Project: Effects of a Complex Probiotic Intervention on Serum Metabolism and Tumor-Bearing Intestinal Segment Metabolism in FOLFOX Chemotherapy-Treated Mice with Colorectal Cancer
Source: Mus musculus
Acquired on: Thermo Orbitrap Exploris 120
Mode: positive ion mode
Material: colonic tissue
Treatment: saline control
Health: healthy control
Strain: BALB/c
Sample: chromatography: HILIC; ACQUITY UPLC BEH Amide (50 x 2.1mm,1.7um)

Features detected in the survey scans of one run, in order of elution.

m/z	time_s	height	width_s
1019.262	273	3.1e5	4
841.415	273	2.8e5	3
150.058	273	2.7e5	40
299.970	273	2.6e5	9
173.129	273	2.3e5	11
754.179	274	5.0e5	3
582.165	274	4.8e5	3
174.112	274	3.5e5	9
392.114	274	3.2e5	7
651.114	274	2.9e5	4
669.079	274	2.9e5	4
307.083	274	2.7e5	4
635.141	274	7.9e5	5
601.335	274	5.2e5	5
389.105	274	3.7e5	9
433.562	274	2.4e5	3
695.049	275	6.0e5	3
415.135	276	5.3e5	5
663.685	276	2.5e5	4
893.458	276	1.4e6	3
325.092	276	1.1e6	7
455.155	276	5.5e5	5
754.911	276	3.9e5	3
992.675	276	3.5e5	9
441.176	276	2.6e5	6
185.071	277	3.2e6	7
125.000	277	9.3e5	7
389.121	277	9.2e5	5
524.958	277	7.2e5	2
98.985	277	5.4e5	3
556.820	277	5.2e5	9
1046.030	277	4.1e5	3
992.924	277	3.2e5	7
1116.745	277	2.9e5	7
385.059	277	2.6e5	7
796.225	277	2.5e5	6
347.074	278	1.0e6	7
394.087	278	7.3e5	5
1114.463	278	6.2e5	6
619.340	278	5.5e5	3
1114.175	278	5.1e5	5
643.636	278	3.8e5	3
412.248	278	3.2e5	9
882.379	278	3.2e5	9
1114.749	278	3.1e5	4
198.088	278	2.9e5	8
503.072	278	2.3e5	6
286.087	278	2.5e6	9
487.099	278	1.1e6	6
304.032	278	8.3e5	9
427.108	278	8.3e5	5
887.455	278	5.5e5	3
1114.035	278	4.6e5	4
992.800	278	3.3e5	9
531.136	278	3.0e5	6
334.054	278	3.0e5	10
882.825	278	2.8e5	6
507.073	278	2.8e5	7
939.780	278	2.6e5	3
405.095	278	2.5e5	5
222.029	279	2.2e6	9
340.028	279	1.6e6	13
342.017	279	1.5e6	9
304.098	279	4.4e5	8
352.064	279	4.0e5	11
1114.318	279	3.3e5	6
585.072	279	3.2e5	6
1066.171	279	3.1e5	3
770.790	279	2.4e5	3
86.096	280	6.9e5	9
366.053	280	4.7e5	9
341.988	280	4.2e5	10
363.999	280	4.1e5	11
308.680	280	3.1e5	3
696.356	280	3.1e5	4
345.078	280	1.3e6	6
326.014	280	7.4e5	11
696.156	280	3.9e5	3
204.147	280	3.4e5	18
499.973	280	3.4e5	9
443.965	280	3.1e5	9
243.151	280	3.0e5	36
287.090	280	3.0e5	8
696.557	280	2.5e5	3
486.254	281	8.7e5	3
521.968	281	3.6e5	9
557.321	281	2.9e5	11
992.550	281	2.7e5	7
357.934	281	2.4e5	17
375.224	282	9.3e5	3
341.028	282	2.4e5	12
760.678	282	5.3e5	5
676.493	282	3.2e5	5
869.202	282	2.4e5	6
882.490	282	2.3e5	7
478.769	283	2.9e6	5
442.747	283	6.1e5	4
760.928	283	4.1e5	5
760.803	283	3.6e5	5
760.551	283	3.1e5	4
869.347	284	3.1e5	3
869.487	284	2.9e5	5
323.698	284	2.3e5	3
451.240	286	4.4e5	9
291.156	286	3.0e5	5
309.166	286	2.8e5	18
413.256	286	2.8e5	3
300.683	286	8.3e5	3
673.299	286	4.7e5	3
664.786	286	3.1e5	3
104.107	287	2.8e6	31
480.778	287	6.4e5	3
358.185	287	3.5e5	7
175.131	288	3.3e5	18
295.078	288	2.6e5	6
328.695	288	3.3e6	3
116.070	288	2.3e6	35
197.101	288	7.0e5	11
115.086	289	3.7e5	32
158.092	290	3.5e6	12
189.135	290	2.4e6	18
176.116	290	1.8e6	14
157.108	290	3.2e5	11
561.285	291	7.7e5	3
371.265	291	2.4e5	4
301.152	292	1.2e6	3
169.094	292	3.1e5	11
130.086	292	1.6e6	10
364.203	292	8.7e5	3
175.111	292	8.3e5	13
157.080	292	7.4e5	31
84.081	292	6.2e5	16
704.841	292	3.2e5	7
191.139	292	2.7e5	14
325.160	293	9.9e5	6
279.686	293	3.8e5	7
478.787	293	2.8e5	3
272.171	293	2.3e5	10
347.143	293	2.3e5	5
252.163	294	3.4e5	5
305.186	294	3.8e5	25
133.097	295	1.8e6	22
110.071	295	6.0e5	32
514.292	295	5.4e5	5
185.115	295	5.2e5	9
457.914	295	3.3e5	3
434.741	295	2.7e5	4
175.106	295	2.4e5	8
240.111	296	6.5e5	4
916.388	296	4.1e5	8
916.277	296	4.0e5	7
916.721	296	3.3e5	6
916.166	296	2.6e5	8
1030.811	296	2.4e5	8
1030.937	297	3.2e5	5
385.717	297	3.1e5	3
427.733	297	2.8e5	3
161.128	298	2.3e6	4
341.218	298	4.4e5	10
144.102	298	2.3e5	4
233.642	298	4.4e5	5
175.143	301	6.9e5	9
214.647	301	3.0e5	4
152.071	302	5.4e5	94
262.907	302	3.6e5	34
193.132	302	2.3e5	7
222.655	303	5.0e5	5
179.128	303	3.8e5	5
106.086	303	3.3e5	43
243.157	304	1.0e6	3
166.086	304	2.7e5	42
226.180	305	3.4e5	37
208.156	305	3.3e5	12
186.123	305	2.5e5	8
188.176	306	3.4e6	34
369.249	306	3.4e6	6
151.061	307	3.7e5	92
185.128	307	2.3e5	9
251.166	307	6.0e5	6
278.881	307	3.1e5	34
279.677	308	3.5e5	6
288.253	308	2.9e5	53
151.625	309	2.1e6	6
74.060	309	4.8e5	36
104.070	309	5.7e5	37
228.196	309	5.0e5	35
114.066	310	2.8e6	56
122.081	310	1.1e6	43
179.118	310	4.2e5	46
300.892	310	2.9e5	22
123.055	310	2.6e5	29
126.055	310	2.5e5	37
616.177	311	2.8e5	13
125.107	312	2.8e5	26
97.076	313	1.4e6	35
144.982	313	1.2e6	54
142.948	313	7.0e5	31
158.922	313	4.3e5	33
220.925	313	4.0e5	17
165.138	313	2.6e5	20
236.899	313	2.4e5	19
180.904	314	3.1e5	26
137.107	314	2.7e5	30
158.165	315	3.6e6	42
120.081	315	4.3e5	32
164.930	315	3.4e5	23
177.138	315	2.3e5	23
72.081	318	9.6e5	48
146.980	318	6.4e5	45
89.107	318	6.3e5	43
159.168	318	3.1e5	41
146.165	318	4.0e5	21
130.159	325	9.7e5	14
74.096	329	1.1e6	36
74.096	334	1.4e6	4
74.096	339	2.0e6	6
74.096	349	3.7e6	10
83.060	354	1.9e6	19
139.915	354	8.6e5	20
107.967	355	1.6e6	35
102.128	355	1.4e6	6
123.941	355	1.2e6	27
83.060	356	1.9e6	3
139.915	358	9.5e5	4
